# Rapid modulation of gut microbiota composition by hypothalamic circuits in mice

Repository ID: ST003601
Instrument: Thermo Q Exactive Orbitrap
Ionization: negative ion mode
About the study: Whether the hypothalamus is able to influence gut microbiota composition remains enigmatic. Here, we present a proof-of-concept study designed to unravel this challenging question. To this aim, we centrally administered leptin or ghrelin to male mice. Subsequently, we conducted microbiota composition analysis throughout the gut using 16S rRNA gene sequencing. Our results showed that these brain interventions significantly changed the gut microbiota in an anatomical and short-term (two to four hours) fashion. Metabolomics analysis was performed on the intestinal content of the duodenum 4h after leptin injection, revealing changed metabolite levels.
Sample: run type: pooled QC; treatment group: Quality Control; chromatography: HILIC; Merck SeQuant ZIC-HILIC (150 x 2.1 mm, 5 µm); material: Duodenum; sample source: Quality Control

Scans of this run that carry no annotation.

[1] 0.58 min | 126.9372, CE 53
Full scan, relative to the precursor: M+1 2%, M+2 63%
(62.0003, 149)
(63.9656, 119)
(82.9465, 1000)

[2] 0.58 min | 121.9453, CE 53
(61.9883, 1000)

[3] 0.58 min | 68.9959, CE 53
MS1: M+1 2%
(50.8381, 770)
(64.7884, 1000)

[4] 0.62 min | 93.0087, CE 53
(63.0333, 326)
(64.0069, 423)
(65.0147, 992)
(65.9985, 508)
(68.9838, 394)
(93.0104, 1000)

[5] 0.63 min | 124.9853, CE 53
(55.4704, 42)
(61.9883, 1000)
(96.9612, 70)
(98.7778, 45)

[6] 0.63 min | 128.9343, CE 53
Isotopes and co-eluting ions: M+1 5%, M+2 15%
(58.4086, 129)
(60.2133, 134)
(60.4024, 147)
(63.4443, 133)
(65.3568, 143)
(70.8318, 154)
(84.9437, 1000)
(85.2885, 184)
(85.6333, 160)
(85.7902, 137)
(91.9903, 235)

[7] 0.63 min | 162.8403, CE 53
(61.9883, 1000)
(91.9899, 46)
(130.0089, 41)
(162.8408, 106)

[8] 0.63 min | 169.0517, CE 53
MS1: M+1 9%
(67.0190, 594)
(127.0771, 615)
(142.0592, 506)
(169.0517, 1000)

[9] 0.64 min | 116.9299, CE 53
(73.0298, 263)
(91.9927, 65)
(99.9269, 1000)
(116.9300, 577)

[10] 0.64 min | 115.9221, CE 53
(54.2468, 622)
(57.6745, 652)
(71.3271, 825)
(91.9912, 916)
(95.5542, 741)
(110.7166, 1000)

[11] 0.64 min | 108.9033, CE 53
(62.6736, 877)
(66.0561, 982)
(68.5359, 871)
(78.2036, 881)
(87.8005, 870)
(88.7865, 937)
(89.3970, 1000)
(89.7896, 861)
(101.5832, 949)

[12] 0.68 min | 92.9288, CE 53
(65.0147, 1000)
(67.0001, 225)
(85.0970, 249)
(92.9290, 361)

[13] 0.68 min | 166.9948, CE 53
(68.9959, 1000)
(70.9359, 198)
(78.3217, 216)
(85.9995, 271)
(86.6779, 217)
(97.6860, 215)
(129.6887, 208)

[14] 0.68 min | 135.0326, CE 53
(52.0142, 152)
(60.0095, 158)
(65.0147, 698)
(91.9922, 295)
(92.0263, 783)
(99.9270, 1000)
(131.0984, 192)
(135.0328, 694)

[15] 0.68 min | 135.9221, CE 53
(61.9883, 1000)
(62.0667, 97)
(77.8771, 114)

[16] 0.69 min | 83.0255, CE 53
(50.4960, 110)
(68.7651, 149)
(83.0256, 1000)

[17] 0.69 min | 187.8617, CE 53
(61.9882, 1000)
(111.1382, 203)
(141.8696, 363)
(159.8801, 356)

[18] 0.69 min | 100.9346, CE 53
(55.0037, 396)
(91.9908, 1000)
(100.9350, 541)

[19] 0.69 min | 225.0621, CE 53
(50.0808, 749)
(56.9370, 813)
(74.0755, 857)
(113.9697, 915)
(156.9124, 1000)

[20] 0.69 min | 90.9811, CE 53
(76.2416, 1000)
(77.0364, 990)

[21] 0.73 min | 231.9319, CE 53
(51.9182, 286)
(61.9644, 307)
(61.9885, 1000)
(68.9654, 302)
(76.9020, 329)
(87.1063, 432)
(99.9267, 540)
(127.9445, 338)
(150.0012, 404)
(158.1238, 379)
(172.8195, 372)
(225.9515, 357)
(228.2005, 385)

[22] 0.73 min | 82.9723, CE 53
(63.2199, 812)
(63.7229, 949)
(69.3722, 1000)
(71.2200, 988)
(75.0996, 894)
(75.8320, 903)

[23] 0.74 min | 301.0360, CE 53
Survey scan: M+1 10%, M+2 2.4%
(62.9710, 373)
(67.9417, 200)
(76.9706, 395)
(78.9662, 1000)
(96.9774, 858)
(108.9939, 236)
(130.9819, 247)
(134.9935, 991)
(141.0024, 209)
(150.9882, 386)
(209.0099, 696)
(229.0158, 704)
(301.0363, 494)

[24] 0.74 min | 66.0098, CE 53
(52.9855, 15)
(54.6924, 17)
(61.8664, 14)
(66.0098, 1000)

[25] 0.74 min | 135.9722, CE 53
(61.9884, 1000)
(91.9927, 231)
(96.9943, 161)
(135.9727, 328)

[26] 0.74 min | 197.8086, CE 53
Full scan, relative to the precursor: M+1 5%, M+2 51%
(61.9883, 277)
(69.9603, 231)
(91.9886, 471)
(91.9937, 539)
(162.8406, 1000)

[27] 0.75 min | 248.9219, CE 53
(62.9006, 370)
(65.9915, 379)
(82.1178, 478)
(91.9919, 975)
(99.9270, 1000)
(117.9116, 461)
(147.0031, 479)
(230.2550, 532)

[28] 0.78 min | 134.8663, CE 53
(65.0147, 238)
(92.0263, 362)
(99.9268, 487)
(103.0978, 86)
(134.8669, 1000)

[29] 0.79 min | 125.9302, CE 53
(51.7943, 310)
(53.6033, 359)
(54.2143, 324)
(58.2331, 287)
(60.5169, 312)
(82.7743, 414)
(91.9891, 1000)

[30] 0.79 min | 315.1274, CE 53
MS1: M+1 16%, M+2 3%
(79.9578, 769)
(95.9532, 1000)
(96.9611, 390)
(148.0542, 116)
(205.1238, 110)
(220.1476, 59)
(315.1276, 165)

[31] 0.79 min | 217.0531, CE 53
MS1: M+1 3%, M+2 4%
(61.9885, 268)
(63.9563, 244)
(87.0092, 412)
(91.9880, 343)
(91.9932, 633)
(95.9420, 275)
(99.9268, 490)
(115.0222, 1000)
(116.9303, 302)
(217.0533, 931)

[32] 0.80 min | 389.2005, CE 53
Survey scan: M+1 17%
(56.0234, 159)
(79.9581, 805)
(91.9912, 486)
(96.9611, 1000)
(302.0700, 210)

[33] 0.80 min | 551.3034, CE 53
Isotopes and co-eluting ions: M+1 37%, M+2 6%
(79.9580, 204)
(91.9881, 43)
(91.9933, 41)
(96.9611, 1000)
(142.0200, 46)
(551.3035, 62)

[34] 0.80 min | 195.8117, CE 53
(61.9333, 195)
(76.0363, 199)
(91.9911, 388)
(160.8437, 1000)

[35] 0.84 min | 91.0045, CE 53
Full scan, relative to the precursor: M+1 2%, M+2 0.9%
(66.0665, 927)
(69.7483, 1000)
(72.2635, 962)
(77.6358, 870)
(82.6320, 914)

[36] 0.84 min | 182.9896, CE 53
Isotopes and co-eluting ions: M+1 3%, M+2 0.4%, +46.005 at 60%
(68.9959, 1000)
(112.9870, 259)

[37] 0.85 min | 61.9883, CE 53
(61.9884, 1000)

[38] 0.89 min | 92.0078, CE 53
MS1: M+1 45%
(52.8968, 882)
(70.9682, 908)
(71.7105, 1000)
(71.9081, 824)
(81.8014, 901)

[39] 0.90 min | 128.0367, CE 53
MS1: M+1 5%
(67.4641, 139)
(70.9746, 152)
(91.9897, 447)
(97.3333, 134)
(128.0367, 1000)

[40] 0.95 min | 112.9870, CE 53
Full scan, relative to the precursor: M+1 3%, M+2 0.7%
(68.9959, 1000)

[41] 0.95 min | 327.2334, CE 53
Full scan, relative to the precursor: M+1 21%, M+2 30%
(74.0433, 426)
(91.9896, 1000)
(91.9944, 575)
(174.2164, 493)

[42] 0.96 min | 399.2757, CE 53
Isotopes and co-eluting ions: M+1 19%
(56.0091, 293)
(79.9578, 1000)
(91.9901, 865)
(178.7893, 428)
(266.7317, 450)
(316.3040, 412)
(378.8269, 375)

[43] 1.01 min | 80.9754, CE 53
(64.2369, 962)
(72.8426, 1000)

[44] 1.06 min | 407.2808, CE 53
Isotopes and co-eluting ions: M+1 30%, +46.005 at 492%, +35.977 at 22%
(60.0294, 234)
(76.0444, 289)
(91.9916, 1000)
(154.1176, 260)
(268.7693, 358)
(407.2839, 619)

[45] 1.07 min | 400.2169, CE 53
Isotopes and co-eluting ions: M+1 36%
(79.9578, 1000)
(91.9913, 693)
(157.0581, 421)
(216.8481, 434)
(346.8329, 434)

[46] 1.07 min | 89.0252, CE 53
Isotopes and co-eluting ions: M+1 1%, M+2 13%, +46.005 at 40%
(51.3043, 74)
(51.3869, 60)
(53.4892, 64)
(61.5435, 67)
(63.9738, 69)
(69.8268, 65)
(71.7962, 77)
(75.5902, 65)
(82.3548, 78)
(89.0251, 1000)

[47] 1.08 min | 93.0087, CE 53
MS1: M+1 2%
(60.0757, 1000)
(63.9398, 805)
(65.0049, 865)
(83.9682, 898)

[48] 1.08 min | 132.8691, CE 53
(55.5653, 123)
(61.0961, 129)
(70.5869, 100)
(95.0968, 125)
(100.5653, 127)
(123.4692, 113)
(132.8694, 1000)

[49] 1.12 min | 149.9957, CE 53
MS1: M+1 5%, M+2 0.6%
(75.9187, 231)
(84.4225, 238)
(86.6790, 292)
(91.9914, 1000)
(97.9889, 240)
(139.4474, 259)

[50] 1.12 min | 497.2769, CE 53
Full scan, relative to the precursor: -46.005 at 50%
(52.9280, 198)
(73.9798, 191)
(79.9579, 950)
(91.9911, 1000)
(180.9262, 278)
(497.2750, 581)

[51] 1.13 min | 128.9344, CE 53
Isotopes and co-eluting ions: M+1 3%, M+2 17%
(67.0267, 98)
(82.0342, 106)
(84.9437, 1000)
(91.9903, 244)

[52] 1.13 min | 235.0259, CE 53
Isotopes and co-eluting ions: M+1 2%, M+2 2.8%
(63.9410, 296)
(63.9443, 298)
(91.9909, 1000)
(115.1385, 354)
(195.8884, 353)

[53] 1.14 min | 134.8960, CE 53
(65.0147, 503)
(92.0263, 748)
(99.9267, 656)
(119.8573, 318)
(134.8962, 1000)

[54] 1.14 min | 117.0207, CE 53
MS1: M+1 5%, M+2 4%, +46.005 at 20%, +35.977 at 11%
(73.0297, 1000)
(82.0716, 435)
(90.0104, 486)
(91.9937, 535)

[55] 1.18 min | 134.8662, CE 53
(92.0261, 275)
(99.9268, 414)
(126.1472, 143)
(134.8667, 1000)

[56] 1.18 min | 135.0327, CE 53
(65.0148, 454)
(75.0050, 298)
(91.9911, 419)
(92.0263, 992)
(99.9272, 1000)
(135.0327, 354)

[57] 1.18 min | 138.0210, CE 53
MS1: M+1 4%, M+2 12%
(51.0422, 157)
(76.0342, 153)
(108.0228, 1000)
(124.9903, 150)
(138.0212, 992)

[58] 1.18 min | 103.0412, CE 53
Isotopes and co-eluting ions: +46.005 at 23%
(59.0139, 1000)
(61.9884, 597)
(91.9927, 666)
(103.0412, 262)

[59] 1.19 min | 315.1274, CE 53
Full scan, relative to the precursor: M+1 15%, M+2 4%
(79.9579, 727)
(91.9927, 212)
(95.9534, 1000)
(96.9612, 354)
(161.8851, 161)
(195.0323, 152)
(205.1242, 192)
(283.7312, 157)

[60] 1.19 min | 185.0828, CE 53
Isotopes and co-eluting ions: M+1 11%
(70.0727, 277)
(71.9914, 277)
(91.9879, 542)
(91.9938, 1000)

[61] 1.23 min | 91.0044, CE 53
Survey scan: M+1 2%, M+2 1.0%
(50.3632, 851)
(54.4243, 1000)
(69.1919, 912)

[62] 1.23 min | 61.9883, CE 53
(61.9883, 1000)

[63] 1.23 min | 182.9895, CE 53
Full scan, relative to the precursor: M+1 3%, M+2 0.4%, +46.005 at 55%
(68.9959, 1000)
(112.9871, 222)

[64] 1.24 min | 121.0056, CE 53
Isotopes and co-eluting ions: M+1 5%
(58.0686, 236)
(60.0370, 213)
(65.9986, 1000)

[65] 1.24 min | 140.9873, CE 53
(68.9450, 814)
(80.8236, 679)
(92.7735, 1000)
(93.5879, 862)
(94.7128, 750)
(97.9480, 992)
(137.6529, 759)
(139.0921, 812)

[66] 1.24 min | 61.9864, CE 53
(61.9883, 1000)

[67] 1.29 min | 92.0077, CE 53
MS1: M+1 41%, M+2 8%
(52.1747, 771)
(54.9391, 858)
(57.3607, 893)
(62.8212, 966)
(81.1952, 1000)

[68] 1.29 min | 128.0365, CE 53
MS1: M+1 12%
(62.2749, 438)
(91.9889, 768)
(92.8121, 490)
(108.8123, 506)
(121.8338, 503)
(128.0372, 1000)

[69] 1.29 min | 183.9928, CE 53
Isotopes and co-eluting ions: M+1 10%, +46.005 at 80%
(68.9958, 1000)
(69.9992, 490)
(112.9871, 115)
(113.9904, 241)

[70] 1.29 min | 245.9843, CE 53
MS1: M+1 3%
(61.9883, 1000)

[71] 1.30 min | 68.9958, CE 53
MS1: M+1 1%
(56.4618, 832)
(57.1178, 952)
(63.6656, 1000)

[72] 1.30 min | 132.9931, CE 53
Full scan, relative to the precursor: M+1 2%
(68.9959, 1000)
(112.9869, 169)

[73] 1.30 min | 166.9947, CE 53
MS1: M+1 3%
(68.9958, 1000)
(83.8990, 59)
(91.9908, 122)
(110.9235, 68)
(153.9684, 62)

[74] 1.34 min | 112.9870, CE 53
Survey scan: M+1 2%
(68.9958, 1000)
(95.9532, 453)
